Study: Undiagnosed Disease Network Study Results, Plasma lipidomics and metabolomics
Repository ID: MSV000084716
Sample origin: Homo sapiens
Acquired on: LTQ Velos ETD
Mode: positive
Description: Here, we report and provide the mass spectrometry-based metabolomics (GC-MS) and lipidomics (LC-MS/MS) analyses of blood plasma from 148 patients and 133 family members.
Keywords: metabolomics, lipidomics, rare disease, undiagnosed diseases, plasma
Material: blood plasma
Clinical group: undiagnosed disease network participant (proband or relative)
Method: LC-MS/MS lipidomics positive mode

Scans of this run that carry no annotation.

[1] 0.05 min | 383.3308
strong (>30%): 365.3985
medium (5-30%): 81.0888 123.1535 135.0119 137.0903 145.0809 157.0401 171.0511 177.2213 225.2564 231.2638 239.2319 253.2802 255.2166 273.3059 285.0499 299.1432 301.0991 323.0123 324.9541 326.0578 366.3498
weak (<5%): 147.0322 189.0710 309.3802 321.0554 327.1864 339.2069

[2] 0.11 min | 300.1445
strong (>30%): 282.2801 283.2975
medium (5-30%): 123.1094 128.8725 133.0226 144.0483 155.1634 204.1267 211.1545 214.2731 223.2147 239.2700 241.1285 255.3114 284.2924
weak (<5%): 240.2682 243.0109 264.2491

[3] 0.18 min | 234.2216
strong (>30%): 234.2218
medium (5-30%): 128.9536

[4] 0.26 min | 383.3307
strong (>30%): 365.3277
medium (5-30%): 135.1183 157.0557 161.1325 239.2487 253.2886 257.2930 299.0693 325.0230 339.0611 355.3755 366.4544
weak (<5%): 123.1140 145.0818 213.2577 271.3164 301.2088 323.0703

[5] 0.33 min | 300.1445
strong (>30%): 282.2297 283.0956
medium (5-30%): 107.1397 144.0045 157.1869 168.1340 187.1736 199.8800 215.0885 216.0139 226.2029 241.1252 242.0695 256.0123 257.0991 258.8951 265.1942 271.1784 273.0526
weak (<5%): 131.0083 164.8816 206.1774

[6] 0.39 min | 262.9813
strong (>30%): 105.0378 245.1311
medium (5-30%): 128.8923 165.0278 180.9641 191.0120 193.2068 202.9638 207.1454 217.0837
weak (<5%): 147.1416 218.1208 227.1779

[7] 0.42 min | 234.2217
strong (>30%): 234.2215
medium (5-30%): 128.9534

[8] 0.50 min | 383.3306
strong (>30%): 365.2887
medium (5-30%): 135.0574 149.1267 157.1449 163.2027 201.2084 239.2933 247.1957 253.1808 271.2320 299.1579 301.0932 323.0200 347.1283 366.4319
weak (<5%): 107.0933 175.0836 199.1635 215.1445 227.1768 229.1716 307.0188 325.1401 327.1811 339.1324

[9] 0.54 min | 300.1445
strong (>30%): 240.1779 241.0081 282.2684 283.2589
medium (5-30%): 57.0758 110.0288 118.9568 129.0879 148.1706 180.0884 203.0174 215.0461 216.1065 218.0887 225.1143 242.0833 258.1905 262.9506 268.2696 274.8285
weak (<5%): 96.9025

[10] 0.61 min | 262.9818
strong (>30%): 104.9740 132.1507 245.2693
medium (5-30%): 137.1458 146.1779 165.0200 175.1074 181.1771 205.1618 217.2217 221.1319
weak (<5%): 128.9979 132.9514 151.1661 235.2895 245.9453

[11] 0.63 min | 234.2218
strong (>30%): 234.2218
medium (5-30%): 128.9536

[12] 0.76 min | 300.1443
strong (>30%): 282.1875 283.2127
medium (5-30%): 129.0159 168.0452 180.0878 202.2159 215.0611 216.0536 226.1100 240.9857 242.0299 259.0266 273.8427
weak (<5%): 164.9577 183.0037

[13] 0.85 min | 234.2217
strong (>30%): 234.2216
medium (5-30%): 128.9535

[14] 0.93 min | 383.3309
strong (>30%): 365.2679
medium (5-30%): 81.1055 157.1636 163.2089 175.1468 187.0929 201.1807 213.1277 239.2945 253.2239 271.2551 299.2245 309.3148 323.0890 325.2183 326.0136 327.2450 366.3536
weak (<5%): 165.0466 171.0603 211.1355 257.2063 298.0396 301.1308 302.0263 323.9954

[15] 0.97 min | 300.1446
strong (>30%): 282.1649 283.1594
medium (5-30%): 100.0402 139.0554 152.0207 157.1391 158.9438 161.0294 165.0210 170.2136 185.1382 211.1875 213.2279 215.2487 218.1737 219.0287 239.0759 239.9875 242.1120 243.1771 246.2091 254.2351 258.3116 259.2299 265.2206 268.1338 269.8576 284.0343

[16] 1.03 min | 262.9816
strong (>30%): 132.1082 245.2822
medium (5-30%): 105.0106 128.9038 175.2233 180.9526 235.2364
weak (<5%): 164.9061

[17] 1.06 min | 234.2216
strong (>30%): 234.2216
medium (5-30%): 128.9535

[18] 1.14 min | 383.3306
strong (>30%): 365.2951
medium (5-30%): 123.1278 157.1011 158.8054 163.1865 171.2149 175.1801 191.1732 197.2055 225.2196 239.2859 243.2720 253.2400 257.3045 271.2813 285.2325 299.3011 301.0674 303.2921 323.2156 325.2400 341.1253 355.2841 366.1856 374.9642
weak (<5%): 95.0581 211.1480 287.2193

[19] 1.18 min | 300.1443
strong (>30%): 213.0659 240.1385 241.0809 282.2129 283.2138
medium (5-30%): 88.1199 111.1325 129.8791 139.1192 168.1196 179.0812 183.0562 211.2422 215.0424 218.2234 219.0591 228.1012 242.1333 255.1886 256.2796 258.0523 262.8946 264.2437 265.0777 268.2258
weak (<5%): 190.1044 271.2360

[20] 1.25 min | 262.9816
strong (>30%): 105.0902 245.2577
medium (5-30%): 149.1025 151.0851 161.2002 165.0274 181.0421 189.1010 203.2390 204.1514 204.9962 221.9836 227.2088 246.1270
weak (<5%): 163.0744 170.1336

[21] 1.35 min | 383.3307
strong (>30%): 365.3148
medium (5-30%): 81.1122 157.1107 163.2094 173.1370 175.2201 187.2149 191.1700 213.2402 239.2647 243.2778 247.2057 253.2849 285.2125 323.1216 325.2400 338.9317 341.8409 366.3500
weak (<5%): 121.1174 135.1360 177.2161 211.1801 298.3267 301.0518 324.1258

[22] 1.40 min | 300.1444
strong (>30%): 282.1949 283.1130
medium (5-30%): 100.0844 109.0374 122.9876 151.0862 168.2108 183.9464 186.1189 195.0463 210.8778 214.7809 236.1705 240.1512 240.9359 242.1810 243.0078 246.1966 255.2186 256.1569 258.1581 258.9983 264.2126 268.3306
weak (<5%): 213.1923 248.8965

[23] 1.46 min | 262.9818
strong (>30%): 105.0449 132.1111 245.2670
medium (5-30%): 163.2094 181.1229 201.1604
weak (<5%): 164.9615 217.1965

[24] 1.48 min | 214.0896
strong (>30%): 155.1226 196.2238
medium (5-30%): 114.1249 128.1541 129.0955 139.1747 154.0720 155.8854 172.0153 186.1097 197.0496

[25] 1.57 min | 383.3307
strong (>30%): 365.2943
medium (5-30%): 81.0505 107.1117 131.1601 135.1211 145.0731 157.0432 163.1310 175.1547 183.2075 187.1680 225.1850 239.1341 253.2511 271.2119 323.0879 325.1096 338.9775 342.0454 347.3142 355.3621 366.1855
weak (<5%): 171.1473 193.2202 197.1888 257.2036 265.2694 341.1134

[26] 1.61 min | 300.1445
strong (>30%): 282.0911 283.0861
medium (5-30%): 129.0097 164.9560 167.9189 189.0060 199.2455 200.1032 212.0815 214.1265 219.0454 228.1848 238.0134 239.2296 240.1771 240.9691 242.0476 254.2230 255.0658 256.2186
weak (<5%): 81.0171 218.0832

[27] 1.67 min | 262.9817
strong (>30%): 104.9714 132.1361 245.1671
medium (5-30%): 179.0512 180.9983 204.9692 220.9886
weak (<5%): 165.0359 175.1730 203.0026 244.1712

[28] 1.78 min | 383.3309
strong (>30%): 365.2862
medium (5-30%): 157.0415 163.2094 175.1347 213.2220 225.0303 239.1947 247.2340 253.2277 271.0956 281.1628 285.2285 300.8278 323.0405 339.1681 341.1588 366.4449
weak (<5%): 107.0945 159.0879 259.2818 275.2811 299.0601 325.1581

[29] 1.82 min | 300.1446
strong (>30%): 282.1397 283.1522 300.1436
medium (5-30%): 172.1744 204.9255 216.2503 223.2841 239.2887 241.0515 242.0540 255.1859 256.1396 258.9974 264.0288 268.1818
weak (<5%): 291.2126

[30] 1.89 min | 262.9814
strong (>30%): 105.0369 132.1354 245.1779
medium (5-30%): 128.9270 146.1703 164.9895 173.1422 181.0023 203.1358 217.2053 221.2064
weak (<5%): 123.1229 205.0964 219.0007 222.0342

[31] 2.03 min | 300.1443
strong (>30%): 282.2458 283.1443
medium (5-30%): 160.1143 183.2255 198.2382 199.1908 200.2038 204.7572 213.2076 226.1620 229.2568 230.1980 239.1058 241.0683 242.0693 254.1989 264.2618 268.2064 271.0012 273.3080 281.3411
weak (<5%): 158.0839 173.1006 255.2383

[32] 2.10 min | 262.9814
strong (>30%): 132.1219
medium (5-30%): 104.9468 245.2960
weak (<5%): 165.1214 203.1352

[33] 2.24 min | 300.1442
strong (>30%): 282.1994 283.0744
medium (5-30%): 158.1105 169.1320 182.1670 183.0876 210.1592 212.2405 237.1114 240.1154 240.9489 242.1095 243.2488 255.1842 257.1191 258.9005 264.0107 268.1683
weak (<5%): 198.0871 222.1520 225.1539 252.2050 254.1873 256.2032

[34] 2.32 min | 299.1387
strong (>30%): 59.0863 117.1149 241.1868 253.1888 271.1469 281.1754 282.2080
medium (5-30%): 109.0752 125.1553 145.0047 161.0569 165.1879 184.1107 199.1219 207.1930 226.2829 229.2221 239.2510 240.2189 254.2703 255.1306 257.2852 264.2170 267.1460 280.3436 283.0993 284.1865
weak (<5%): 237.2431

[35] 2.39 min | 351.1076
strong (>30%): 163.1169 164.1230 171.1198 191.0891 192.0953 193.1005 210.1282 211.1333 351.1111
medium (5-30%): 97.9484 165.1275 171.8910 179.0728 232.9237 242.9411 277.8840 303.3140 304.3146 305.3198 321.7568

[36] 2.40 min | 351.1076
strong (>30%): 210.0743 211.0730 332.2648 333.3039
medium (5-30%): 164.1394 172.1944 192.1882 193.1732 201.0485 217.0689 218.1466 219.1844 231.0476 253.1707 275.1004 277.2055 291.1561 293.1156 304.3046 305.3439 307.2001 309.1052 315.2052 317.2035 319.1370 323.1624 331.2939 334.2103

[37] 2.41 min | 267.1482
strong (>30%): 220.1158 221.1215 239.1174 267.1503
medium (5-30%): 133.1025 225.0792

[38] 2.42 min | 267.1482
strong (>30%): 59.0753 117.0163 249.1501
medium (5-30%): 123.1286 133.1108 161.1206 169.0805 191.0233 207.2406 209.0702 211.0858 220.1296 221.1251 223.1343 225.1416 231.1022 235.1072 239.1990 248.0191 250.1565
weak (<5%): 139.1031 183.1385 195.1301 222.1465

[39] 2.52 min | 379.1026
strong (>30%): 321.0014 361.1894 370.7602
medium (5-30%): 191.0349 229.2079 249.1055 250.1835 269.2125 287.2926 292.1390 319.1005 320.1348 337.1107 343.2461 347.1253 360.2824 362.2118
weak (<5%): 197.1949 198.1252 246.9713 291.1009 295.1811 297.0280 313.0753 345.1709 366.0538

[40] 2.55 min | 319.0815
strong (>30%): 259.2634 301.2553 302.1947
medium (5-30%): 137.1500 185.1594 205.2333 207.1709 255.3048 273.3250 277.1651 283.2124 287.0818 291.3627 300.0234
weak (<5%): 129.0087 151.0934 154.9411 163.2119 191.1761 221.2328 226.2104 262.1153

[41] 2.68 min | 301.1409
strong (>30%): 255.1129
medium (5-30%): 128.9537 241.0984 241.1460 245.0774 272.1474 283.1085

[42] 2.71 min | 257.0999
strong (>30%): 117.0913 159.1321 239.2439
medium (5-30%): 71.0799 131.1423 142.1357 151.1267 155.1686 169.1839 175.0357 197.1813 201.1706 210.2463 211.2039 214.2099 225.1280 229.1549 240.2225
weak (<5%): 168.1406 193.0486 238.2301

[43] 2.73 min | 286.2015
strong (>30%): 204.2279 227.1753
medium (5-30%): 85.0623 269.2841
weak (<5%): 125.1175 226.1578 268.3115

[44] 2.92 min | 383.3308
strong (>30%): 365.3388
medium (5-30%): 95.0784 159.1545 175.1162 213.2379 235.2958 239.2386 299.2866 301.1213 323.2021 339.3036 340.9878 347.4160 351.1234 366.3066
weak (<5%): 151.0781 173.2195 177.2088 229.2587 259.3101 285.3526 303.3450 319.3093

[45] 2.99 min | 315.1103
strong (>30%): 255.0775 256.2017 283.1107 297.0694
medium (5-30%): 85.0851 153.1055 287.1587 298.1341
weak (<5%): 171.1226 254.2531 269.2010

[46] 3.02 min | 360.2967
strong (>30%): 270.2153
medium (5-30%): 269.1879 301.1276 328.3842 342.3199 343.1971

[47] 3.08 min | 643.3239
strong (>30%): 299.1389
medium (5-30%): 90.8604 112.9746 172.9924 174.8129 320.1436 331.0996 346.0415 463.7998 468.8550 477.8898 570.1563

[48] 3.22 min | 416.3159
strong (>30%): 398.3014 399.3261
medium (5-30%): 128.0418 177.2022 220.9407 226.1992 252.1939 266.2641 281.2047 323.3809 328.2104 329.3011 331.1065 334.9747 336.2910 339.2568 341.3139 356.1566 357.1469 358.3656 359.2760 370.8692 373.3004 374.2130 380.6531 381.3966 388.2164 397.3470

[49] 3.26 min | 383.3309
strong (>30%): 365.2476
medium (5-30%): 163.0180 213.1212 247.2112 253.1298 267.2406 271.0551 295.1862 297.1023 323.0256 325.1959 339.0725 347.2382 355.4410 366.2476
weak (<5%): 81.0822 173.1227 211.2527 215.1599 229.2037 243.1817 299.0359 337.1254

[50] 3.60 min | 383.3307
strong (>30%): 365.3375
medium (5-30%): 157.1197 175.2212 187.2343 213.1712 225.2535 228.8991 247.2874 253.2661 257.2675 285.2581 323.2534 325.1287 348.2914 366.2574
weak (<5%): 123.0796 243.2887 299.1943 301.0605 347.1651

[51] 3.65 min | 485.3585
strong (>30%): 184.1647 425.0453 427.2794 467.3228 468.3906
medium (5-30%): 302.2633 307.3770 317.3091 325.3182 345.1143 373.2278 385.3330 395.2952 401.0138 403.0436 409.3682 426.0665 441.4003 442.2469 449.3021 450.4127
weak (<5%): 313.1869 368.9977 397.0005 398.2305 431.6636 443.2543
